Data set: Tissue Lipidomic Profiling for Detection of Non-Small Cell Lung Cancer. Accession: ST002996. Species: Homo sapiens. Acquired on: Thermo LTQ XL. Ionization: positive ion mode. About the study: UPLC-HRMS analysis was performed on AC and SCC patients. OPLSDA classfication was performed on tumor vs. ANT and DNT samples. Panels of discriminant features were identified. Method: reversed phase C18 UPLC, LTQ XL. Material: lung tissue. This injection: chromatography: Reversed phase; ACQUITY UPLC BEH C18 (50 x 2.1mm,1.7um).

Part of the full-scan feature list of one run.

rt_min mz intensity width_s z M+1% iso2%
12.06 763.6823 4.1e4 12 - - -
12.06 762.2724 2.5e4 13 2 140 -
12.06 763.5188 2.4e4 13 - - -
12.06 762.9240 2.0e4 12 2 88 -
12.07 791.6409 3.4e4 11 - - -
12.07 762.3638 3.2e4 8 2 80 -
12.07 868.6035 3.2e4 12 - - -
12.07 762.8424 3.0e4 13 - - -
12.07 773.5902 2.6e4 11 - - -
12.07 763.7460 2.1e4 10 - - -
12.07 762.3159 1.9e4 10 - - -
12.09 766.5731 2.0e5 15 - - -
12.09 763.6290 1.7e5 14 - - -
12.09 1490.1508 1.3e5 11 - - -
12.09 190.6529 6.8e4 17 - - -
12.09 197.1536 5.8e4 4 - - -
12.09 190.9034 3.1e4 16 - - -
12.09 762.3439 3.0e4 5 2 84 -
12.09 800.5537 2.9e4 14 - - -
12.09 762.3303 2.8e4 9 2 95 -
12.09 762.3679 2.8e4 8 2 93 -
12.09 762.8792 2.6e4 15 2 56 -
12.09 1465.1367 2.5e4 15 - - -
12.09 1145.9369 2.3e4 15 - - -
12.09 190.7781 2.2e4 11 - - -
12.09 1254.8126 2.1e4 11 - - -
12.09 762.2618 1.9e4 11 - - -
12.10 763.6589 6.5e4 12 - - -
12.10 765.6272 4.2e4 9 - - -
12.10 199.0782 3.8e4 14 - - -
12.10 763.7385 2.9e4 10 - - -
12.10 763.7062 2.7e4 7 - - -
12.10 169.3575 2.6e4 8 - - -
12.10 763.9096 2.2e4 11 - - -
12.12 762.6692 1.1e5 14 1 50 -
12.12 787.1011 3.0e4 11 - - -
12.12 761.5986 3.0e4 6 - - -
12.12 169.4690 2.1e4 9 - - -
12.13 767.5756 7.9e4 18 - - -
12.13 762.5047 5.5e4 17 1 38 -
